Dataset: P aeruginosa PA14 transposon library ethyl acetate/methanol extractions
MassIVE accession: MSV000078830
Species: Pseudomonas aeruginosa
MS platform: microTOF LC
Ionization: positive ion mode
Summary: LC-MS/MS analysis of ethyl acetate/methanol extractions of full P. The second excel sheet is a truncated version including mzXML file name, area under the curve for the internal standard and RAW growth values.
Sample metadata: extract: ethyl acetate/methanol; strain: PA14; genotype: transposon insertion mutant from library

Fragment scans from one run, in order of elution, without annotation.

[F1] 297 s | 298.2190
mz: 298.2177 h: 999
mz: 198.0920 h: 54
mz: 186.0903 h: 73
mz: 185.0829 h: 215
mz: 184.0768 h: 269
mz: 173.0839 h: 67
mz: 172.0756 h: 167
mz: 168.0789 h: 19
mz: 160.0695 h: 34
mz: 159.0679 h: 297

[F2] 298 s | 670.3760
mz: 537.2178 h: 308
mz: 527.3218 h: 655
mz: 503.2440 h: 440
mz: 381.2625 h: 999
mz: 315.1095 h: 691
mz: 305.1293 h: 304
mz: 245.0371 h: 279
mz: 211.1315 h: 233
mz: 171.1365 h: 265
mz: 153.0556 h: 408

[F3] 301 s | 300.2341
mz: 300.2334 h: 999
mz: 298.2171 h: 592
mz: 186.0882 h: 67
mz: 185.0838 h: 124
mz: 184.0757 h: 227
mz: 173.0827 h: 55
mz: 172.0754 h: 166
mz: 168.0806 h: 36
mz: 160.0736 h: 28
mz: 159.0692 h: 236

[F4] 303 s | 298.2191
mz: 298.2178 h: 999
mz: 198.0910 h: 24
mz: 186.0891 h: 76
mz: 185.0838 h: 217
mz: 184.0754 h: 245
mz: 172.0756 h: 133
mz: 168.0824 h: 45
mz: 160.0706 h: 29
mz: 159.0675 h: 250
mz: 158.0572 h: 15

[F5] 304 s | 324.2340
mz: 324.2301 h: 999
mz: 199.1035 h: 272
mz: 198.0912 h: 416
mz: 186.0916 h: 147
mz: 184.0711 h: 243
mz: 183.0694 h: 93
mz: 173.0760 h: 155
mz: 172.0757 h: 329
mz: 160.0830 h: 102
mz: 159.0660 h: 113

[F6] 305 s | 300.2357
mz: 300.2344 h: 999
mz: 298.2187 h: 287
mz: 186.0892 h: 37
mz: 185.0823 h: 51
mz: 184.0759 h: 108
mz: 173.0812 h: 31
mz: 172.0758 h: 116
mz: 168.0793 h: 14
mz: 160.0743 h: 29
mz: 159.0682 h: 243

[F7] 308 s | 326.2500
mz: 326.2494 h: 999
mz: 324.2354 h: 459
mz: 198.0922 h: 131
mz: 186.0903 h: 51
mz: 185.0846 h: 63
mz: 184.0762 h: 210
mz: 173.0829 h: 170
mz: 172.0752 h: 360
mz: 160.0745 h: 43
mz: 159.0685 h: 218

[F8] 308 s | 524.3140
mz: 415.2356 h: 259
mz: 409.1747 h: 156
mz: 397.2379 h: 166
mz: 381.2599 h: 976
mz: 357.1819 h: 521
mz: 263.1179 h: 136
mz: 245.0993 h: 216
mz: 211.1330 h: 999
mz: 160.0723 h: 136
mz: 153.1253 h: 465

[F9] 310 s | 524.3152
mz: 382.2623 h: 138
mz: 381.2600 h: 761
mz: 357.1910 h: 999
mz: 341.1609 h: 120
mz: 331.1463 h: 131
mz: 312.1148 h: 131
mz: 305.1307 h: 122
mz: 263.1224 h: 145
mz: 211.1306 h: 414
mz: 153.1273 h: 197

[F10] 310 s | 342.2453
mz: 342.2421 h: 999
mz: 340.2264 h: 263
mz: 324.2343 h: 197
mz: 226.1188 h: 95
mz: 196.0739 h: 103
mz: 184.0763 h: 160
mz: 173.0847 h: 103
mz: 172.0720 h: 183
mz: 160.0672 h: 92
mz: 159.0689 h: 330

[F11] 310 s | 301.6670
mz: 299.2183 h: 392
mz: 220.2029 h: 158
mz: 202.0845 h: 204
mz: 188.0856 h: 211
mz: 175.0636 h: 999
mz: 172.0774 h: 219
mz: 160.0726 h: 207
mz: 159.0676 h: 927
mz: 146.0629 h: 241
mz: 84.9597 h: 155

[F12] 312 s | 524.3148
mz: 415.2385 h: 125
mz: 381.2599 h: 774
mz: 357.1895 h: 999
mz: 329.1258 h: 114
mz: 305.1254 h: 143
mz: 264.1187 h: 111
mz: 263.1122 h: 260
mz: 245.0315 h: 114
mz: 211.1307 h: 396
mz: 177.0060 h: 141

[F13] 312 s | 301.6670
mz: 299.2260 h: 268
mz: 188.0796 h: 319
mz: 186.0571 h: 246
mz: 185.0759 h: 261
mz: 175.0621 h: 999
mz: 173.0763 h: 304
mz: 172.0715 h: 217
mz: 168.9917 h: 210
mz: 159.0720 h: 913
mz: 142.9749 h: 225

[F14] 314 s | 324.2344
mz: 324.2325 h: 999
mz: 199.0978 h: 96
mz: 198.0914 h: 293
mz: 186.0910 h: 79
mz: 185.0821 h: 140
mz: 184.0770 h: 187
mz: 173.0804 h: 72
mz: 172.0760 h: 424
mz: 160.0749 h: 72
mz: 159.0681 h: 188

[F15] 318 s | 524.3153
mz: 409.1703 h: 269
mz: 381.2613 h: 978
mz: 357.1887 h: 999
mz: 331.1413 h: 209
mz: 305.1355 h: 211
mz: 245.1050 h: 257
mz: 211.1305 h: 712
mz: 203.0978 h: 227
mz: 203.0252 h: 305
mz: 153.1275 h: 202

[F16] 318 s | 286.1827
mz: 286.1849 h: 999
mz: 284.3325 h: 317
mz: 202.0846 h: 108
mz: 192.0695 h: 74
mz: 188.0712 h: 343
mz: 187.0653 h: 91
mz: 186.0547 h: 726
mz: 184.0803 h: 87
mz: 175.0633 h: 863
mz: 146.0621 h: 283

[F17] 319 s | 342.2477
mz: 240.2295 h: 823
mz: 203.0705 h: 344
mz: 200.0932 h: 354
mz: 176.9809 h: 323
mz: 173.0766 h: 344
mz: 172.0748 h: 364
mz: 162.0574 h: 489
mz: 159.0712 h: 999
mz: 146.0585 h: 312
mz: 143.0971 h: 364

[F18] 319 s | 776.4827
mz: 562.2950 h: 300
mz: 561.2905 h: 999
mz: 544.2915 h: 283
mz: 543.2885 h: 212
mz: 451.2861 h: 281
mz: 317.1286 h: 204
mz: 305.1251 h: 278
mz: 299.1243 h: 234
mz: 171.1397 h: 228
mz: 129.0562 h: 272

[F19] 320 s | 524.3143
mz: 381.2619 h: 938
mz: 357.1883 h: 999
mz: 317.1296 h: 190
mz: 287.1159 h: 225
mz: 263.1227 h: 436
mz: 245.1044 h: 299
mz: 211.1320 h: 833
mz: 171.1431 h: 204
mz: 158.9939 h: 198
mz: 153.1257 h: 481

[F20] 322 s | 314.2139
mz: 314.2168 h: 999
mz: 312.2199 h: 237
mz: 245.0989 h: 176
mz: 189.0720 h: 176
mz: 188.0777 h: 393
mz: 186.0504 h: 214
mz: 176.0674 h: 277
mz: 175.0644 h: 473
mz: 170.0955 h: 179
mz: 147.0697 h: 188

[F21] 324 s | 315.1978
mz: 245.1009 h: 237
mz: 227.0945 h: 124
mz: 201.0858 h: 102
mz: 189.0736 h: 130
mz: 188.0783 h: 271
mz: 186.0483 h: 339
mz: 176.0659 h: 181
mz: 175.0601 h: 999
mz: 170.0955 h: 161
mz: 147.0691 h: 206

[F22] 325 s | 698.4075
mz: 555.3453 h: 366
mz: 537.2216 h: 266
mz: 503.2468 h: 366
mz: 409.2932 h: 999
mz: 357.1870 h: 191
mz: 315.1069 h: 651
mz: 245.0354 h: 481
mz: 221.0345 h: 154
mz: 185.0185 h: 160
mz: 129.0531 h: 185

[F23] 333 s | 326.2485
mz: 326.2498 h: 999
mz: 273.1357 h: 203
mz: 253.1097 h: 119
mz: 185.0837 h: 333
mz: 184.0765 h: 327
mz: 178.1609 h: 110
mz: 173.0784 h: 171
mz: 172.0698 h: 148
mz: 159.0663 h: 516
mz: 85.0300 h: 107

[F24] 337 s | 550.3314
mz: 409.1906 h: 215
mz: 407.2702 h: 725
mz: 391.1736 h: 198
mz: 357.1844 h: 999
mz: 331.1429 h: 220
mz: 305.1185 h: 190
mz: 245.1152 h: 179
mz: 235.1019 h: 170
mz: 211.1314 h: 996
mz: 203.0218 h: 206

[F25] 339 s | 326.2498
mz: 326.2469 h: 999
mz: 291.1525 h: 103
mz: 255.1243 h: 63
mz: 245.0967 h: 146
mz: 190.0290 h: 59
mz: 186.0931 h: 124
mz: 185.0836 h: 263
mz: 184.0757 h: 334
mz: 172.0751 h: 117
mz: 159.0681 h: 226

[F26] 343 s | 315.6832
mz: 313.3644 h: 812
mz: 249.1002 h: 354
mz: 200.0746 h: 302
mz: 188.0720 h: 999
mz: 176.0827 h: 323
mz: 175.0630 h: 989
mz: 174.0539 h: 344
mz: 169.0910 h: 302
mz: 159.0660 h: 281
mz: 146.0550 h: 687

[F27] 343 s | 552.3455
mz: 443.2551 h: 207
mz: 409.2923 h: 999
mz: 391.1636 h: 216
mz: 357.1758 h: 318
mz: 305.1337 h: 203
mz: 245.0325 h: 195
mz: 239.1638 h: 229
mz: 211.1284 h: 364
mz: 207.0130 h: 220
mz: 153.1270 h: 267

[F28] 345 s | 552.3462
mz: 409.2965 h: 999
mz: 409.1843 h: 221
mz: 357.1945 h: 597
mz: 305.1339 h: 190
mz: 288.0266 h: 208
mz: 239.1661 h: 746
mz: 211.1258 h: 384
mz: 187.0598 h: 443
mz: 169.0505 h: 208
mz: 107.0895 h: 203

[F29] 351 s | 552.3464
mz: 409.2890 h: 882
mz: 409.1750 h: 219
mz: 385.2119 h: 152
mz: 357.1855 h: 999
mz: 340.3179 h: 152
mz: 305.1300 h: 214
mz: 263.0317 h: 152
mz: 239.1600 h: 132
mz: 211.1288 h: 625
mz: 153.1270 h: 197

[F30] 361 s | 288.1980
mz: 288.1990 h: 999
mz: 286.1797 h: 450
mz: 189.0728 h: 63
mz: 188.0713 h: 186
mz: 187.0589 h: 71
mz: 186.0555 h: 325
mz: 175.0645 h: 523
mz: 159.0671 h: 92
mz: 147.0710 h: 120
mz: 146.0581 h: 113

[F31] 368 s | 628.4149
mz: 628.4080 h: 999
mz: 406.2444 h: 73
mz: 372.1866 h: 112
mz: 348.7009 h: 79
mz: 274.1879 h: 73
mz: 236.1248 h: 112
mz: 202.1172 h: 76
mz: 177.1074 h: 106
mz: 167.0992 h: 73
mz: 166.0873 h: 106

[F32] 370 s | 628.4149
mz: 628.4160 h: 999
mz: 625.4035 h: 119
mz: 540.0341 h: 80
mz: 437.2361 h: 70
mz: 395.2202 h: 107
mz: 286.1795 h: 75
mz: 240.1082 h: 112
mz: 213.1283 h: 75
mz: 174.0416 h: 80
mz: 102.0642 h: 92

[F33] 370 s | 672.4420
mz: 672.4358 h: 999
mz: 620.6782 h: 45
mz: 421.2385 h: 54
mz: 419.8851 h: 49
mz: 363.1910 h: 60
mz: 322.2511 h: 76
mz: 286.1903 h: 54
mz: 197.1101 h: 60
mz: 166.0872 h: 69
mz: 144.0818 h: 60

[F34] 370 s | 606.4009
mz: 606.3972 h: 999
mz: 446.0771 h: 45
mz: 358.9881 h: 48
mz: 286.1903 h: 38
mz: 251.0856 h: 45
mz: 245.9509 h: 35
mz: 179.1406 h: 41
mz: 178.1098 h: 46
mz: 177.1159 h: 41
mz: 166.0872 h: 56

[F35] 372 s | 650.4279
mz: 650.4253 h: 999
mz: 625.3875 h: 30
mz: 584.3835 h: 31
mz: 571.5576 h: 43
mz: 507.2634 h: 30
mz: 485.3540 h: 30
mz: 442.3423 h: 28
mz: 144.0779 h: 43
mz: 102.0707 h: 37
mz: 92.0579 h: 28

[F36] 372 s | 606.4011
mz: 606.3987 h: 999
mz: 603.3958 h: 120
mz: 485.3259 h: 57
mz: 444.1943 h: 54
mz: 312.2492 h: 49
mz: 283.1790 h: 44
mz: 184.2180 h: 57
mz: 177.1074 h: 56
mz: 133.0837 h: 48
mz: 87.0401 h: 49

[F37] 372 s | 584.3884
mz: 584.3821 h: 999
mz: 581.8715 h: 33
mz: 581.3729 h: 55
mz: 566.3730 h: 34
mz: 540.3452 h: 42
mz: 485.6911 h: 35
mz: 286.1687 h: 51
mz: 237.1445 h: 32
mz: 177.1074 h: 37
mz: 89.0616 h: 31

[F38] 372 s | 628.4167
mz: 607.3950 h: 846
mz: 421.2355 h: 974
mz: 377.2082 h: 974
mz: 334.2259 h: 922
mz: 307.3353 h: 769
mz: 299.1881 h: 871
mz: 178.1183 h: 769
mz: 166.0954 h: 897
mz: 155.0954 h: 999
mz: 89.0556 h: 922

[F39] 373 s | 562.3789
mz: 559.3698 h: 999
mz: 422.2394 h: 581
mz: 337.1455 h: 654
mz: 300.0928 h: 581
mz: 179.1491 h: 654
mz: 177.1159 h: 599
mz: 161.1304 h: 944
mz: 153.1302 h: 708
mz: 144.0818 h: 617
mz: 89.0508 h: 672

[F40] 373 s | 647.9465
mz: 631.8278 h: 856
mz: 607.3479 h: 642
mz: 427.3234 h: 737
mz: 399.2865 h: 595
mz: 333.1866 h: 999
mz: 288.1886 h: 714
mz: 260.1552 h: 571
mz: 243.1202 h: 690
mz: 225.2591 h: 856
mz: 89.0591 h: 832

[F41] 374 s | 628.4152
mz: 628.4072 h: 999
mz: 625.3716 h: 31
mz: 603.3959 h: 37
mz: 464.2029 h: 28
mz: 360.1364 h: 26
mz: 333.1854 h: 26
mz: 329.1762 h: 31
mz: 273.1018 h: 26
mz: 271.1566 h: 26
mz: 243.2792 h: 24

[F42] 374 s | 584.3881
mz: 584.3849 h: 999
mz: 582.4744 h: 33
mz: 581.3881 h: 62
mz: 450.1520 h: 29
mz: 439.2352 h: 44
mz: 407.3629 h: 33
mz: 369.3636 h: 57
mz: 368.3568 h: 43
mz: 211.1138 h: 35
mz: 148.1188 h: 28

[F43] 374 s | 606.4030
mz: 606.3967 h: 999
mz: 565.2966 h: 21
mz: 555.5790 h: 22
mz: 435.2126 h: 19
mz: 407.1956 h: 26
mz: 377.2177 h: 18
mz: 365.1372 h: 24
mz: 321.1079 h: 19
mz: 89.0616 h: 34
mz: 85.1006 h: 18

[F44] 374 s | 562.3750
mz: 562.3688 h: 999
mz: 455.3465 h: 21
mz: 377.2083 h: 22
mz: 290.1723 h: 28
mz: 275.2549 h: 22
mz: 263.0935 h: 23
mz: 199.1666 h: 50
mz: 181.1603 h: 114
mz: 155.0954 h: 28
mz: 149.1290 h: 23

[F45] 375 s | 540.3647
mz: 537.8409 h: 936
mz: 533.6689 h: 916
mz: 331.1799 h: 707
mz: 287.1941 h: 707
mz: 265.1653 h: 749
mz: 251.0755 h: 728
mz: 218.0981 h: 895
mz: 102.0707 h: 833
mz: 87.0460 h: 833
mz: 80.0505 h: 999

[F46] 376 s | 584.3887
mz: 584.3824 h: 999
mz: 582.3690 h: 23
mz: 507.2773 h: 19
mz: 463.2278 h: 18
mz: 439.1064 h: 19
mz: 385.2184 h: 23
mz: 368.3370 h: 19
mz: 312.2602 h: 20
mz: 311.2810 h: 25
mz: 177.1072 h: 29

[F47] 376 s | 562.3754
mz: 562.3696 h: 999
mz: 424.2059 h: 35
mz: 294.0174 h: 37
mz: 199.1673 h: 76
mz: 181.1604 h: 146
mz: 172.1308 h: 38
mz: 163.1466 h: 53
mz: 144.0816 h: 48
mz: 126.0895 h: 33
mz: 107.0893 h: 37

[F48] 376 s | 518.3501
mz: 518.3438 h: 999
mz: 515.3502 h: 36
mz: 477.1873 h: 40
mz: 421.2310 h: 36
mz: 364.1753 h: 40
mz: 312.1926 h: 68
mz: 223.1631 h: 70
mz: 218.0885 h: 76
mz: 163.0209 h: 57
mz: 89.0555 h: 57

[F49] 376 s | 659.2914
mz: 659.2843 h: 999
mz: 607.3473 h: 56
mz: 554.0320 h: 52
mz: 511.5789 h: 43
mz: 391.1541 h: 56
mz: 260.1549 h: 58
mz: 258.1437 h: 45
mz: 250.2175 h: 41
mz: 87.0400 h: 73

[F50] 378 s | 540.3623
mz: 540.3547 h: 999
mz: 537.3300 h: 31
mz: 428.6809 h: 33
mz: 404.1266 h: 32
mz: 288.1989 h: 31
mz: 166.0869 h: 38
mz: 146.1007 h: 58
mz: 144.0775 h: 40
mz: 89.0595 h: 36
mz: 71.0838 h: 31

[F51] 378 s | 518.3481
mz: 518.3434 h: 999
mz: 515.8348 h: 34
mz: 515.3440 h: 63
mz: 405.1523 h: 28
mz: 358.2632 h: 28
mz: 297.0964 h: 28
mz: 199.0924 h: 43
mz: 155.0872 h: 30
mz: 117.0945 h: 32
mz: 91.0636 h: 30

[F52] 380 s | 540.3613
mz: 540.3571 h: 999
mz: 537.8466 h: 12
mz: 537.3580 h: 27
mz: 437.2093 h: 11
mz: 408.1736 h: 14
mz: 271.1250 h: 13
mz: 263.2381 h: 11
mz: 211.0860 h: 20
mz: 144.0801 h: 10
mz: 133.0865 h: 13

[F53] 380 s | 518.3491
mz: 518.3437 h: 999
mz: 516.3044 h: 23
mz: 515.3419 h: 35
mz: 507.8951 h: 38
mz: 475.8241 h: 26
mz: 336.2799 h: 24
mz: 272.2491 h: 25
mz: 260.1653 h: 27
mz: 139.0462 h: 36
mz: 117.0947 h: 36

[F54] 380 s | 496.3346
mz: 496.3301 h: 999
mz: 493.8112 h: 32
mz: 487.4203 h: 34
mz: 481.2481 h: 44
mz: 465.2745 h: 37
mz: 396.4247 h: 59
mz: 371.2401 h: 40
mz: 357.1426 h: 41
mz: 286.1686 h: 44
mz: 259.0869 h: 43

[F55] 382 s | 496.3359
mz: 496.3326 h: 999
mz: 350.9070 h: 71
mz: 339.3266 h: 101
mz: 283.1795 h: 92
mz: 259.0772 h: 73
mz: 207.0497 h: 73
mz: 172.1132 h: 64
mz: 144.0744 h: 73
mz: 102.0683 h: 94
mz: 80.0506 h: 92

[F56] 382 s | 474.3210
mz: 474.3171 h: 999
mz: 471.8058 h: 140
mz: 333.1670 h: 115
mz: 331.2152 h: 140
mz: 308.0963 h: 213
mz: 293.1555 h: 213
mz: 270.1923 h: 149
mz: 237.1253 h: 115
mz: 179.1665 h: 149
mz: 135.0397 h: 106

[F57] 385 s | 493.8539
mz: 447.2234 h: 685
mz: 431.3131 h: 799
mz: 413.4070 h: 942
mz: 395.3353 h: 856
mz: 354.2945 h: 771
mz: 323.6724 h: 742
mz: 189.1740 h: 828
mz: 177.0824 h: 999
mz: 161.0661 h: 885
mz: 89.0619 h: 657

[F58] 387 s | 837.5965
mz: 837.5947 h: 999
mz: 555.4747 h: 91
mz: 554.5737 h: 114
mz: 455.3064 h: 83
mz: 450.3285 h: 71
mz: 335.2452 h: 94
mz: 327.2136 h: 91
mz: 324.1653 h: 80
mz: 301.2140 h: 68
mz: 257.1418 h: 68

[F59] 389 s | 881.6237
mz: 881.6176 h: 999
mz: 549.4821 h: 78
mz: 496.2840 h: 73
mz: 452.2914 h: 81
mz: 445.4178 h: 81
mz: 311.2590 h: 78
mz: 301.2352 h: 75
mz: 294.0616 h: 90
mz: 269.3021 h: 78
mz: 220.9977 h: 87

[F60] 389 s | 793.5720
mz: 793.5653 h: 999
mz: 519.3072 h: 73
mz: 463.4618 h: 75
mz: 406.3238 h: 198
mz: 393.2965 h: 117
mz: 383.2364 h: 78
mz: 360.3179 h: 91
mz: 296.2408 h: 109
mz: 288.1780 h: 81
mz: 94.0254 h: 81

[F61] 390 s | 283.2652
mz: 240.2269 h: 185
mz: 202.0900 h: 246
mz: 200.0696 h: 142
mz: 188.0640 h: 137
mz: 186.0552 h: 999
mz: 176.0803 h: 180
mz: 163.1432 h: 151
mz: 146.0626 h: 161
mz: 135.1136 h: 142
mz: 109.1040 h: 232

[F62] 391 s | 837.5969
mz: 837.5895 h: 999
mz: 728.7401 h: 59
mz: 359.2421 h: 57
mz: 358.2486 h: 52
mz: 357.2318 h: 71
mz: 341.2076 h: 57
mz: 339.2141 h: 92
mz: 301.2205 h: 84
mz: 255.1727 h: 73
mz: 99.1110 h: 80

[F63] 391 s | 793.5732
mz: 793.5681 h: 999
mz: 407.3209 h: 98
mz: 406.3286 h: 237
mz: 308.1631 h: 73
mz: 287.1511 h: 62
mz: 251.1969 h: 62
mz: 250.1889 h: 100
mz: 239.0922 h: 62
mz: 221.1737 h: 133
mz: 178.1185 h: 81

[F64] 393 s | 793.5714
mz: 793.5663 h: 999
mz: 752.6434 h: 40
mz: 511.4066 h: 39
mz: 434.3223 h: 39
mz: 406.3294 h: 106
mz: 365.3079 h: 54
mz: 360.3058 h: 54
mz: 328.1017 h: 51
mz: 202.1172 h: 37
mz: 184.2181 h: 34

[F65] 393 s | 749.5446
mz: 749.5425 h: 999
mz: 554.3629 h: 76
mz: 533.2568 h: 65
mz: 381.3047 h: 56
mz: 331.1684 h: 65
mz: 286.1797 h: 56
mz: 278.2028 h: 63
mz: 263.2280 h: 54
mz: 254.1147 h: 61
mz: 251.1968 h: 58

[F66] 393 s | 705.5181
mz: 705.5140 h: 999
mz: 469.3949 h: 40
mz: 421.2255 h: 49
mz: 419.3760 h: 32
mz: 390.2938 h: 29
mz: 351.0617 h: 30
mz: 327.1902 h: 33
mz: 305.2494 h: 38
mz: 258.0827 h: 49
mz: 134.0857 h: 36

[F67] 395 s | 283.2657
mz: 227.1171 h: 128
mz: 226.0983 h: 999
mz: 200.0653 h: 218
mz: 186.0590 h: 352
mz: 180.0802 h: 121
mz: 135.0872 h: 139
mz: 120.0546 h: 182
mz: 105.0740 h: 141
mz: 95.0854 h: 157
mz: 81.0703 h: 121

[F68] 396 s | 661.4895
mz: 661.4856 h: 999
mz: 659.3096 h: 137
mz: 379.1668 h: 64
mz: 339.1734 h: 66
mz: 333.9853 h: 135
mz: 289.0150 h: 71
mz: 280.2903 h: 75
mz: 251.0048 h: 82
mz: 186.0567 h: 68
mz: 138.0859 h: 82

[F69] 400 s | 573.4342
mz: 573.4307 h: 999
mz: 553.1631 h: 45
mz: 478.4979 h: 64
mz: 443.2548 h: 48
mz: 295.1995 h: 45
mz: 289.2069 h: 46
mz: 286.1905 h: 89
mz: 282.1718 h: 48
mz: 217.2237 h: 46
mz: 162.0623 h: 54

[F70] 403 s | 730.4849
mz: 730.4771 h: 999
mz: 728.4809 h: 60
mz: 664.1955 h: 70
mz: 421.2383 h: 85
mz: 385.2602 h: 58
mz: 316.2263 h: 73
mz: 177.1122 h: 77
mz: 172.1128 h: 56
mz: 166.0789 h: 64
mz: 133.0837 h: 114

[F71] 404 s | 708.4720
mz: 708.4645 h: 999
mz: 592.4077 h: 65
mz: 540.4339 h: 92
mz: 429.2814 h: 71
mz: 399.2853 h: 55
mz: 333.1895 h: 57
mz: 188.1076 h: 171
mz: 175.0858 h: 100
mz: 168.0149 h: 61
mz: 97.1033 h: 63

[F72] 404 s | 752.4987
mz: 752.5034 h: 999
mz: 648.7300 h: 89
mz: 461.7751 h: 70
mz: 409.7590 h: 73
mz: 239.1510 h: 91
mz: 175.0974 h: 89
mz: 168.0975 h: 82
mz: 144.0789 h: 143
mz: 133.0984 h: 82
mz: 102.0900 h: 145

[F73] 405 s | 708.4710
mz: 708.4648 h: 999
mz: 523.3083 h: 45
mz: 499.3691 h: 32
mz: 480.2620 h: 41
mz: 357.2144 h: 55
mz: 333.1775 h: 48
mz: 260.1753 h: 33
mz: 144.0739 h: 98
mz: 97.1032 h: 38
mz: 89.0615 h: 43

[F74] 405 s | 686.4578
mz: 683.4202 h: 641
mz: 421.2368 h: 603
mz: 377.2324 h: 754
mz: 375.2295 h: 622
mz: 363.3606 h: 848
mz: 309.1590 h: 811
mz: 151.0967 h: 528
mz: 144.0816 h: 886
mz: 133.0869 h: 999
mz: 85.1004 h: 603

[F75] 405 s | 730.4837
mz: 730.4844 h: 999
mz: 727.4842 h: 76
mz: 501.3224 h: 74
mz: 469.3387 h: 66
mz: 421.2308 h: 66
mz: 357.6844 h: 79
mz: 333.1891 h: 115
mz: 232.1257 h: 71
mz: 188.0964 h: 81
mz: 144.0739 h: 111

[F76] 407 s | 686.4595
mz: 686.4504 h: 999
mz: 684.4622 h: 27
mz: 579.9080 h: 30
mz: 362.3047 h: 22
mz: 333.1779 h: 26
mz: 294.1925 h: 22
mz: 205.1368 h: 27
mz: 168.1058 h: 29
mz: 161.1141 h: 25
mz: 87.0401 h: 46

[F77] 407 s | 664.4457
mz: 664.4387 h: 999
mz: 662.4847 h: 26
mz: 254.1552 h: 36
mz: 183.0950 h: 31
mz: 177.1190 h: 49
mz: 166.0903 h: 34
mz: 155.1033 h: 33
mz: 146.0932 h: 37
mz: 144.0817 h: 70
mz: 133.0888 h: 48

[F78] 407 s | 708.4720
mz: 708.4688 h: 999
mz: 513.3763 h: 40
mz: 465.2470 h: 30
mz: 283.1789 h: 30
mz: 233.0689 h: 37
mz: 210.1239 h: 35
mz: 177.1183 h: 109
mz: 166.0872 h: 43
mz: 144.0817 h: 35
mz: 88.0479 h: 40

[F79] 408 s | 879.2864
mz: 474.1071 h: 63
mz: 473.1025 h: 387
mz: 472.1060 h: 173
mz: 471.1056 h: 999
mz: 286.0350 h: 42
mz: 172.1161 h: 214
mz: 116.0531 h: 64

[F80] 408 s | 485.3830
mz: 485.3775 h: 999
mz: 483.4017 h: 53
mz: 466.4439 h: 81
mz: 275.1596 h: 53
mz: 258.2668 h: 109
mz: 214.0878 h: 67
mz: 161.1303 h: 89

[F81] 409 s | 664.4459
mz: 664.4387 h: 999
mz: 662.4828 h: 22
mz: 608.0248 h: 24
mz: 333.1914 h: 22
mz: 283.2546 h: 17
mz: 211.1420 h: 18
mz: 188.1013 h: 17
mz: 177.1135 h: 37
mz: 166.0876 h: 57
mz: 133.0817 h: 47

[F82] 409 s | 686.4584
mz: 686.4525 h: 999
mz: 459.3003 h: 28
mz: 421.2405 h: 25
mz: 210.1059 h: 26
mz: 177.1162 h: 53
mz: 172.1132 h: 33
mz: 166.0876 h: 64
mz: 104.9697 h: 22
mz: 97.0972 h: 23
mz: 89.0558 h: 30

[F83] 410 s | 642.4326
mz: 642.4282 h: 999
mz: 639.5727 h: 17
mz: 591.1841 h: 13
mz: 558.8903 h: 14
mz: 218.7580 h: 13
mz: 190.1218 h: 13
mz: 177.1077 h: 14
mz: 144.0718 h: 22
mz: 102.0644 h: 26
mz: 89.0595 h: 16

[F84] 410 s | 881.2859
mz: 475.1003 h: 67
mz: 474.1051 h: 100
mz: 473.1035 h: 541
mz: 472.1069 h: 179
mz: 471.1064 h: 999
mz: 172.1168 h: 222
mz: 116.0535 h: 55

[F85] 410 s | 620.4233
mz: 618.4583 h: 538
mz: 617.4590 h: 646
mz: 421.2454 h: 723
mz: 289.1531 h: 676
mz: 177.1099 h: 999
mz: 146.1090 h: 753
mz: 144.0744 h: 615
mz: 133.0840 h: 723
mz: 124.0796 h: 569
mz: 102.0773 h: 584

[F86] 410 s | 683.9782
mz: 471.2341 h: 484
mz: 463.2704 h: 484
mz: 378.2248 h: 515
mz: 353.2632 h: 500
mz: 345.2346 h: 500
mz: 283.1796 h: 545
mz: 177.1077 h: 530
mz: 133.0890 h: 999
mz: 116.0558 h: 560
mz: 89.0600 h: 878

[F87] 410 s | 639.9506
mz: 564.6008 h: 441
mz: 421.2664 h: 534
mz: 333.1774 h: 859
mz: 221.1440 h: 453
mz: 177.1085 h: 999
mz: 166.0919 h: 813
mz: 144.0821 h: 999
mz: 133.0863 h: 697
mz: 124.0796 h: 488
mz: 102.0644 h: 511

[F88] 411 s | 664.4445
mz: 664.4402 h: 999
mz: 662.4824 h: 17
mz: 421.2409 h: 15
mz: 385.2603 h: 14
mz: 309.2715 h: 19
mz: 177.1142 h: 18
mz: 166.0891 h: 40
mz: 144.0731 h: 19
mz: 102.0707 h: 16
mz: 89.0566 h: 28

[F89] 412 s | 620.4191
mz: 620.4139 h: 999
mz: 513.3752 h: 11
mz: 377.2130 h: 9
mz: 376.2061 h: 10
mz: 333.1843 h: 13
mz: 199.0968 h: 9
mz: 146.0912 h: 10
mz: 133.0886 h: 13
mz: 102.0642 h: 11
mz: 85.0947 h: 9

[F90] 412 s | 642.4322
mz: 642.4280 h: 999
mz: 523.2361 h: 14
mz: 284.1774 h: 17
mz: 232.1357 h: 12
mz: 177.1104 h: 30
mz: 166.0840 h: 12
mz: 146.0933 h: 13
mz: 144.0787 h: 39
mz: 134.8321 h: 12
mz: 133.0837 h: 27

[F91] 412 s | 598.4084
mz: 595.8881 h: 660
mz: 537.5336 h: 999
mz: 522.7697 h: 678
mz: 479.8230 h: 660
mz: 177.1158 h: 963
mz: 146.1010 h: 767
mz: 124.0794 h: 749
mz: 102.0707 h: 642
mz: 89.0590 h: 749
mz: 80.0505 h: 945

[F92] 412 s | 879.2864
mz: 474.1049 h: 64
mz: 473.1022 h: 458
mz: 472.1089 h: 178
mz: 471.1063 h: 999
mz: 286.0344 h: 40
mz: 172.1164 h: 177
mz: 116.0531 h: 46

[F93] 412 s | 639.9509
mz: 636.4183 h: 438
mz: 421.2318 h: 460
mz: 378.2115 h: 483
mz: 286.1847 h: 640
mz: 221.1415 h: 999
mz: 210.1240 h: 561
mz: 193.8928 h: 438
mz: 177.1190 h: 629
mz: 155.0954 h: 427
mz: 124.0794 h: 561

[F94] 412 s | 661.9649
mz: 655.3873 h: 450
mz: 650.2734 h: 464
mz: 621.4163 h: 492
mz: 483.6562 h: 689
mz: 421.2314 h: 422
mz: 335.1821 h: 535
mz: 309.2155 h: 422
mz: 188.1005 h: 999
mz: 166.0872 h: 422
mz: 97.0970 h: 436

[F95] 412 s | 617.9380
mz: 529.3893 h: 565
mz: 463.2694 h: 592
mz: 177.1105 h: 999
mz: 175.0955 h: 526
mz: 166.0918 h: 486
mz: 146.0933 h: 473
mz: 144.0741 h: 868
mz: 142.0918 h: 460
mz: 133.0879 h: 789
mz: 89.0556 h: 631

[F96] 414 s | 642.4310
mz: 642.4250 h: 999
mz: 466.2650 h: 10
mz: 421.2426 h: 11
mz: 377.2224 h: 10
mz: 333.1874 h: 20
mz: 283.1715 h: 11
mz: 260.1551 h: 10
mz: 177.1111 h: 20
mz: 155.0954 h: 10
mz: 133.0877 h: 14

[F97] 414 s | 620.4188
mz: 620.4131 h: 999
mz: 618.4841 h: 6
mz: 617.4803 h: 7
mz: 526.5072 h: 5
mz: 479.2368 h: 7
mz: 333.1823 h: 8
mz: 177.1121 h: 12
mz: 166.0939 h: 5
mz: 164.1053 h: 6
mz: 89.0598 h: 7

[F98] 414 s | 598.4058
mz: 598.4006 h: 999
mz: 421.2343 h: 10
mz: 377.2116 h: 7
mz: 333.1857 h: 16
mz: 314.2121 h: 9
mz: 286.1778 h: 9
mz: 177.1129 h: 8
mz: 144.0741 h: 17
mz: 133.0819 h: 17
mz: 89.0598 h: 12

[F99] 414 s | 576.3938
mz: 576.3864 h: 999
mz: 574.5941 h: 16
mz: 377.2082 h: 16
mz: 371.2034 h: 15
mz: 177.1084 h: 46
mz: 166.0872 h: 15
mz: 164.0971 h: 16
mz: 133.0886 h: 37
mz: 124.0865 h: 16
mz: 89.0556 h: 19

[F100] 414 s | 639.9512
mz: 618.4886 h: 342
mz: 616.3663 h: 351
mz: 423.2437 h: 324
mz: 419.2164 h: 387
mz: 372.7893 h: 324
mz: 333.1911 h: 369
mz: 221.1371 h: 531
mz: 177.1119 h: 450
mz: 166.0954 h: 441
mz: 144.0764 h: 999

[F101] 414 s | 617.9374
mz: 499.3341 h: 195
mz: 421.2399 h: 245
mz: 283.1790 h: 209
mz: 188.1026 h: 286
mz: 177.1104 h: 286
mz: 166.0922 h: 677
mz: 144.0756 h: 872
mz: 133.0827 h: 999
mz: 102.0642 h: 227
mz: 89.0592 h: 363

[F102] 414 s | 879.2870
mz: 474.1063 h: 115
mz: 473.0986 h: 459
mz: 472.1063 h: 219
mz: 471.1035 h: 999
mz: 288.0296 h: 45
mz: 286.0322 h: 94
mz: 172.1153 h: 202
mz: 116.0514 h: 52

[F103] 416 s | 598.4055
mz: 598.4018 h: 999
mz: 596.2888 h: 9
mz: 569.3010 h: 6
mz: 377.2219 h: 5
mz: 289.1640 h: 7
mz: 188.1058 h: 5
mz: 177.1120 h: 6
mz: 166.0876 h: 5
mz: 144.0755 h: 15
mz: 133.0848 h: 6

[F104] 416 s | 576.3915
mz: 576.3876 h: 999
mz: 525.2847 h: 6
mz: 377.2213 h: 5
mz: 177.1126 h: 10
mz: 166.0923 h: 7
mz: 146.0936 h: 7
mz: 144.0744 h: 6
mz: 89.0572 h: 7
mz: 80.0507 h: 11

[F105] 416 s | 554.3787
mz: 554.3727 h: 999
mz: 377.2120 h: 27
mz: 277.0986 h: 17
mz: 223.2209 h: 16
mz: 221.1307 h: 32
mz: 158.0868 h: 17
mz: 133.0929 h: 20
mz: 117.0949 h: 15
mz: 90.0631 h: 15
mz: 81.0690 h: 16

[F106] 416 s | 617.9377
mz: 615.4370 h: 322
mz: 515.3519 h: 322
mz: 513.3748 h: 338
mz: 421.2517 h: 614
mz: 377.2142 h: 590
mz: 188.1058 h: 322
mz: 177.1098 h: 999
mz: 167.0964 h: 385
mz: 89.0618 h: 606
mz: 85.1007 h: 637

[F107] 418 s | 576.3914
mz: 576.3878 h: 999
mz: 573.3865 h: 5
mz: 569.3101 h: 5
mz: 465.2625 h: 6
mz: 333.1854 h: 6
mz: 177.1104 h: 6
mz: 166.0878 h: 7
mz: 144.0769 h: 9
mz: 133.0863 h: 12
mz: 89.0586 h: 8

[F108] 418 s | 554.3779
mz: 554.3740 h: 999
mz: 552.8497 h: 7
mz: 534.2892 h: 7
mz: 428.7227 h: 7
mz: 377.2135 h: 13
mz: 175.0948 h: 9
mz: 166.0919 h: 8
mz: 144.0823 h: 16
mz: 80.0565 h: 9
mz: 71.0842 h: 7

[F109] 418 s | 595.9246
mz: 554.8599 h: 390
mz: 551.9209 h: 300
mz: 525.2812 h: 350
mz: 471.3264 h: 320
mz: 430.9163 h: 350
mz: 375.2027 h: 300
mz: 237.7935 h: 390
mz: 166.0960 h: 380
mz: 144.0804 h: 999
mz: 139.1671 h: 300

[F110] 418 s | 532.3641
mz: 532.3581 h: 999
mz: 525.2812 h: 22
mz: 457.2950 h: 21
mz: 334.2271 h: 21
mz: 305.2280 h: 19
mz: 264.8549 h: 24
mz: 166.0960 h: 19
mz: 149.0361 h: 22
mz: 133.0913 h: 23
mz: 89.0559 h: 18

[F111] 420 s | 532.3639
mz: 532.3596 h: 999
mz: 526.9330 h: 10
mz: 525.2868 h: 13
mz: 359.2791 h: 8
mz: 333.1790 h: 11
mz: 291.1620 h: 9
mz: 146.0860 h: 9
mz: 142.0922 h: 10
mz: 133.0841 h: 22
mz: 89.0597 h: 13

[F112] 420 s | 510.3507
mz: 510.3457 h: 999
mz: 472.3465 h: 47
mz: 377.2093 h: 46
mz: 287.1516 h: 46
mz: 227.7964 h: 43
mz: 172.1050 h: 44
mz: 146.0937 h: 63
mz: 124.0797 h: 62
mz: 116.0490 h: 43
mz: 89.0619 h: 58

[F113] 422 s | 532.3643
mz: 532.3596 h: 999
mz: 530.3846 h: 8
mz: 529.6568 h: 8
mz: 525.2944 h: 18
mz: 377.2168 h: 9
mz: 333.1880 h: 10
mz: 199.0931 h: 8
mz: 144.0820 h: 10
mz: 133.0839 h: 12
mz: 122.0572 h: 8

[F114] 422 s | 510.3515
mz: 510.3445 h: 999
mz: 508.3514 h: 23
mz: 507.3281 h: 22
mz: 497.9472 h: 24
mz: 479.2375 h: 19
mz: 369.2049 h: 20
mz: 287.1512 h: 22
mz: 195.1020 h: 19
mz: 172.1122 h: 44
mz: 133.0839 h: 48

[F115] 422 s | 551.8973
mz: 375.1812 h: 586
mz: 334.1914 h: 999
mz: 298.3401 h: 782
mz: 286.1774 h: 739
mz: 255.1422 h: 565
mz: 188.1057 h: 825
mz: 176.1504 h: 673
mz: 133.0839 h: 825
mz: 89.0617 h: 565
mz: 80.0536 h: 847

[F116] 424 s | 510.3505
mz: 510.3458 h: 999
mz: 507.3095 h: 20
mz: 355.2910 h: 17
mz: 309.3621 h: 17
mz: 233.0696 h: 16
mz: 197.0928 h: 22
mz: 177.1164 h: 20
mz: 164.0078 h: 17
mz: 149.0204 h: 18
mz: 89.0493 h: 16

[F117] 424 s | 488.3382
mz: 488.3336 h: 999
mz: 485.4255 h: 83
mz: 423.3284 h: 110
mz: 416.2761 h: 83
mz: 398.2428 h: 64
mz: 333.1761 h: 67
mz: 286.1803 h: 64
mz: 202.1539 h: 75
mz: 144.0669 h: 97
mz: 99.0668 h: 78

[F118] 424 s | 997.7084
mz: 997.7045 h: 999
mz: 387.3661 h: 45
mz: 386.3757 h: 39
mz: 353.2155 h: 51
mz: 237.1549 h: 35
mz: 178.1188 h: 35
mz: 177.1588 h: 42
mz: 133.0841 h: 69
mz: 128.1453 h: 53
mz: 89.0595 h: 85
